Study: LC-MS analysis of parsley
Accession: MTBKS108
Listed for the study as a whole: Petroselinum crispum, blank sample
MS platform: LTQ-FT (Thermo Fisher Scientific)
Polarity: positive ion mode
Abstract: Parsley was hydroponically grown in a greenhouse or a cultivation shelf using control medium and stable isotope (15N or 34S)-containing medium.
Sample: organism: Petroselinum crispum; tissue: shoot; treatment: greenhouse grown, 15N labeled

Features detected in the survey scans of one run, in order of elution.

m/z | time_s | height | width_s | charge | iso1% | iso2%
458.7619 | 691 | 3.2e4 | 30 | - | - | -
790.6004 | 691 | 3.2e4 | 9 | 1 | 69 | 45
952.5100 | 691 | 2.9e4 | 7 | - | - | -
536.6984 | 691 | 2.7e4 | 9 | - | - | -
874.5615 | 691 | 2.6e4 | 7 | - | - | -
294.8435 | 691 | 2.4e4 | 22 | - | - | -
187.4039 | 691 | 2.4e4 | 28 | - | - | -
958.5222 | 691 | 2.4e4 | 6 | - | - | -
956.5056 | 691 | 2.4e4 | 7 | - | - | -
191.1538 | 693 | 8.5e4 | 13 | - | - | -
526.2476 | 693 | 5.3e4 | 27 | - | - | -
280.8185 | 693 | 5.2e4 | 9 | - | - | -
480.4776 | 693 | 2.5e4 | 15 | - | - | -
850.0762 | 693 | 2.5e4 | 20 | - | - | -
632.7625 | 693 | 2.3e4 | 7 | - | - | -
302.9879 | 695 | 1.2e5 | 11 | - | - | -
434.8429 | 695 | 7.3e4 | 8 | - | - | -
602.7657 | 695 | 7.1e4 | 8 | - | - | -
294.9280 | 697 | 4.3e4 | 8 | - | - | -
219.0263 | 697 | 3.1e4 | 11 | - | - | -
294.9148 | 697 | 2.6e4 | 8 | - | - | -
613.9630 | 700 | 3.7e4 | 20 | - | - | -
690.7060 | 700 | 3.1e4 | 20 | - | - | -
187.0260 | 702 | 1.3e5 | 12 | - | - | -
187.0257 | 702 | 9.7e4 | 5 | - | - | -
396.9725 | 702 | 4.5e4 | 6 | - | - | -
373.0452 | 704 | 1.2e5 | 7 | - | - | -
529.1423 | 704 | 6.9e4 | 15 | - | - | -
567.0980 | 704 | 3.0e4 | 17 | - | - | -
187.0264 | 705 | 1.3e5 | 7 | - | - | -
650.1014 | 705 | 7.4e4 | 7 | - | - | -
613.9855 | 705 | 6.6e4 | 9 | - | - | -
1381.4192 | 705 | 6.2e4 | 7 | - | - | -
371.0892 | 705 | 6.0e4 | 11 | - | - | -
690.7338 | 705 | 5.4e4 | 7 | - | - | -
736.7833 | 705 | 5.1e4 | 9 | - | - | -
1105.1477 | 705 | 5.0e4 | 7 | - | - | -
480.5097 | 705 | 4.6e4 | 9 | - | - | -
850.1284 | 705 | 4.1e4 | 16 | - | - | -
789.4000 | 705 | 3.2e4 | 9 | - | - | -
